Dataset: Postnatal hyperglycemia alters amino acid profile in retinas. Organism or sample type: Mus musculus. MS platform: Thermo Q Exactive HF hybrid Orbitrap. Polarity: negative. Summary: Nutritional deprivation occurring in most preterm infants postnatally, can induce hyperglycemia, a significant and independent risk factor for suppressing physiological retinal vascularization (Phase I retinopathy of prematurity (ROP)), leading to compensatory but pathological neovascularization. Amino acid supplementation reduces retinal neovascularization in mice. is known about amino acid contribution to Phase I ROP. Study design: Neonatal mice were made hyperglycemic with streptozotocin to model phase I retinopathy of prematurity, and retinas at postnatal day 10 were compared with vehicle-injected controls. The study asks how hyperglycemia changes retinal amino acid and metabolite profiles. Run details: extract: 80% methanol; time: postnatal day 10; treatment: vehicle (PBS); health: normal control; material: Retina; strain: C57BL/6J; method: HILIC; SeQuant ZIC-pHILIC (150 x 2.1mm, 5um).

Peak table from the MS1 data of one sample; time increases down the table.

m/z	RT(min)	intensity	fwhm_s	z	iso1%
91.0054	21.79	1.5e4	4	-	-
91.0368	21.86	1.7e4	17	-	-
93.0177	21.88	5.0e4	21	-	-
96.9870	21.88	1.2e4	22	-	-
92.0242	21.91	2.6e4	25	-	-
196.9347	21.93	2.2e4	203	-	-
106.0398	22.02	2.3e4	7	-	-
96.9762	22.04	7.4e4	43	-	-
94.9959	22.04	2.6e4	17	-	-
91.0363	22.04	1.8e4	30	-	-
250.9472	22.11	3.2e4	184	-	-
194.9390	22.14	2.4e4	29	-	-
92.0242	22.16	2.6e4	8	-	-
332.8960	22.16	1.5e4	142	-	-
376.8603	22.18	1.2e4	101	-	-
328.9247	22.21	3.1e4	183	-	-
180.9571	22.25	2.2e4	182	-	-
91.0050	22.30	1.8e4	17	-	-
93.0177	22.37	4.6e4	8	-	-
94.9964	22.44	2.5e4	30	-	-
314.8854	22.57	1.9e4	171	-	-
354.8784	22.67	1.7e4	166	-	-
96.9870	22.67	1.3e4	41	-	-
172.9693	22.69	3.6e4	239	-	-
194.9390	22.74	2.4e4	69	-	-
254.9186	22.76	3.2e4	184	-	-
93.0177	22.80	5.0e4	26	-	-
80.9640	22.83	6.5e4	281	-	-
94.9627	22.83	2.5e4	47	-	-
91.0051	22.83	1.9e4	47	-	-
106.0398	22.94	5.7e4	6	-	-
246.9293	22.96	1.8e4	217	-	-
94.9958	23.03	2.4e4	17	-	-
194.9514	23.03	2.2e4	189	-	-
91.0362	23.03	1.9e4	17	-	-
262.9070	23.06	5.9e4	227	-	-
93.0177	23.08	5.0e4	19	-	-
107.0351	23.13	1.5e4	7	-	-
328.8789	23.15	4.6e4	230	-	-
264.8985	23.20	2.5e4	227	-	-
308.8885	23.20	1.3e4	102	-	-
323.8739	23.22	1.6e4	35	-	-
94.9629	23.24	2.3e4	17	-	-
92.0242	23.27	3.3e4	97	-	-
91.0388	23.27	2.5e4	72	-	-
370.8722	23.29	1.9e4	102	-	-
370.8632	23.29	1.3e4	93	-	-
330.8706	23.31	1.3e4	163	-	-
94.9962	23.33	2.4e4	14	-	-
91.0367	23.33	2.0e4	14	-	-
288.8864	23.33	1.7e4	124	-	-
328.8848	23.33	1.2e4	37	-	-
429.8382	23.38	1.3e4	19	-	-
330.8795	23.40	1.4e4	224	-	-
258.9088	23.47	2.1e4	72	-	-
98.9656	23.47	1.8e4	253	-	-
93.0177	23.50	4.9e4	24	-	-
114.9351	23.52	4.4e4	18	-	-
94.9624	23.52	2.2e4	14	-	-
91.0053	23.52	1.9e4	22	-	-
100.9659	23.52	1.3e4	14	-	-
335.8816	23.54	1.2e4	69	-	-
160.9089	23.57	3.5e4	29	-	-
94.9963	23.59	2.3e4	7	-	-
121.9392	23.59	1.2e4	22	-	-
200.8973	23.64	1.7e4	21	1	22
94.9623	23.66	2.2e4	10	-	-
91.0048	23.66	1.9e4	10	-	-
114.9351	23.68	4.5e4	13	-	-
93.0177	23.75	4.3e4	7	-	-
434.8430	23.75	1.9e4	90	-	-
94.9630	23.77	2.1e4	11	-	-
91.0055	23.77	1.6e4	11	-	-
311.8969	23.77	1.3e4	41	-	-
106.0398	23.80	2.8e4	7	-	-
94.9963	23.82	2.2e4	8	-	-
361.8707	23.82	1.4e4	71	-	-
91.0388	23.84	2.4e4	33	-	-
500.8150	23.84	1.6e4	66	-	-
116.9385	23.84	1.3e4	301	-	-
91.0364	23.87	1.9e4	28	-	-
101.0026	23.87	1.5e4	40	-	-
244.9053	23.89	2.3e4	237	-	-
94.9958	23.89	2.2e4	18	-	-
394.8506	23.91	2.7e4	124	-	-
416.8415	23.94	1.9e4	46	-	-
388.8640	23.96	1.4e4	50	-	-
355.8779	23.98	1.4e4	44	-	-
250.9199	23.98	1.2e4	30	-	-
114.9351	24.00	4.3e4	22	-	-
94.9624	24.00	2.3e4	19	-	-
135.0300	24.00	2.0e4	53	-	-
350.8697	24.00	1.8e4	65	-	-
310.8773	24.05	1.9e4	138	-	-
122.9923	24.07	1.6e4	544	-	-
91.0050	24.10	2.0e4	22	-	-
238.9124	24.10	1.7e4	89	-	-
311.8911	24.12	4.1e4	72	-	-
100.9659	24.12	2.1e4	15	-	-
364.8730	24.14	4.6e4	49	-	-
356.8845	24.14	1.3e4	29	-	-
436.8345	24.14	1.2e4	72	-	-
434.8552	24.14	1.2e4	75	-	-
291.8948	24.16	5.0e4	82	-	-
436.8440	24.16	1.8e4	64	-	-
417.8549	24.19	3.1e4	47	-	-
353.8881	24.19	2.5e4	29	-	-
266.9287	24.19	1.3e4	101	-	-
332.8830	24.19	1.2e4	28	-	-
320.9021	24.21	1.4e4	29	-	-
523.8193	24.21	1.3e4	36	-	-
344.8768	24.23	4.5e4	69	-	-
91.0053	24.23	2.0e4	6	-	-
376.8645	24.23	1.9e4	20	-	-
503.8234	24.23	1.9e4	28	-	-
331.8932	24.23	1.6e4	32	-	-
397.8586	24.26	3.2e4	37	-	-
408.8542	24.26	2.2e4	28	-	-
373.8844	24.26	1.9e4	54	-	-
384.8755	24.26	1.6e4	26	-	-
365.8687	24.26	1.5e4	29	-	-
364.8790	24.26	1.4e4	31	-	-
375.8686	24.26	1.4e4	35	-	-
312.9138	24.28	4.8e4	108	-	-
417.8617	24.28	1.2e4	28	-	-
396.8607	24.28	1.2e4	28	-	-
93.0177	24.30	5.3e4	36	-	-
106.0398	24.30	4.4e4	7	-	-
91.0388	24.30	2.4e4	26	-	-
450.8413	24.30	2.3e4	50	-	-
385.8653	24.30	1.8e4	22	-	-
556.8056	24.30	1.4e4	31	-	-
418.8504	24.33	1.2e4	31	-	-
402.8715	24.33	1.2e4	49	-	-
122.9921	24.33	1.2e4	24	-	-
346.8876	24.35	1.2e4	27	-	-
101.0230	24.37	2.4e4	25	-	-
610.8229	24.37	1.3e4	11	-	-
420.8766	24.40	2.0e4	38	-	-
335.8989	24.40	1.6e4	53	-	-
613.7992	24.42	1.3e4	38	-	-
101.0396	24.42	1.2e4	31	-	-
145.0055	24.45	2.2e4	17	-	-
101.0025	24.47	7.5e4	17	-	-
367.8943	24.47	2.4e4	35	-	-
621.8145	24.47	1.5e4	27	-	-
100.9657	24.49	7.8e4	7	-	-
144.9421	24.49	2.2e4	11	-	-
91.0048	24.49	2.1e4	10	-	-
93.0177	24.52	5.3e4	9	-	-
162.9205	24.52	1.9e4	11	-	-
732.0915	24.52	1.7e4	28	-	-
406.8702	24.52	1.6e4	53	-	-
123.9696	24.52	1.5e4	27	-	-
537.8317	24.52	1.4e4	31	-	-
707.7696	24.52	1.4e4	34	-	-
484.8500	24.54	8.4e4	43	-	-
685.7744	24.54	5.3e4	31	-	-
314.8994	24.54	5.0e4	39	-	-
336.8944	24.54	4.6e4	38	-	-
440.8858	24.54	4.1e4	52	-	-
462.8682	24.54	2.5e4	39	-	-
325.9033	24.54	2.3e4	39	-	-
526.8409	24.54	2.2e4	38	-	-
844.7201	24.54	2.1e4	28	-	-
877.7080	24.54	2.0e4	20	-	-
860.0474	24.54	1.9e4	18	-	-
590.8145	24.54	1.6e4	38	-	-
480.8524	24.54	1.3e4	50	-	-
719.2630	24.54	1.2e4	28	2	75
754.4167	24.54	1.1e4	21	3	70
546.8246	24.57	7.4e4	39	-	-
389.8767	24.57	6.6e4	36	-	-
378.8855	24.57	5.1e4	45	-	-
771.7434	24.57	3.9e4	28	-	-
802.7376	24.57	2.3e4	16	-	-
897.7036	24.57	2.2e4	28	-	-
162.9971	24.57	2.2e4	8	-	-
134.9843	24.57	2.1e4	43	-	-
94.9964	24.57	1.9e4	14	-	-
230.9353	24.57	1.8e4	25	-	-
504.8591	24.57	1.5e4	23	-	-
749.7613	24.57	1.4e4	24	-	-
694.8062	24.57	1.4e4	24	-	-
409.8855	24.57	1.2e4	36	-	-
124.0003	24.59	8.3e4	21	-	-
93.0177	24.59	5.1e4	18	-	-
401.3690	24.59	4.3e4	35	-	-
791.7386	24.59	3.4e4	30	1	16
526.8279	24.59	2.9e4	24	-	-
91.0364	24.59	2.4e4	34	-	-
202.9516	24.59	1.8e4	39	-	-
557.8410	24.59	1.6e4	17	-	-
895.3682	24.59	1.6e4	22	-	-
546.8501	24.59	1.4e4	35	-	-
145.9695	24.59	1.3e4	131	-	-
666.2807	24.59	1.2e4	27	2	84
356.9036	24.61	6.4e4	45	-	-
559.8140	24.61	5.9e4	31	1	10
145.9823	24.61	5.4e4	21	-	-
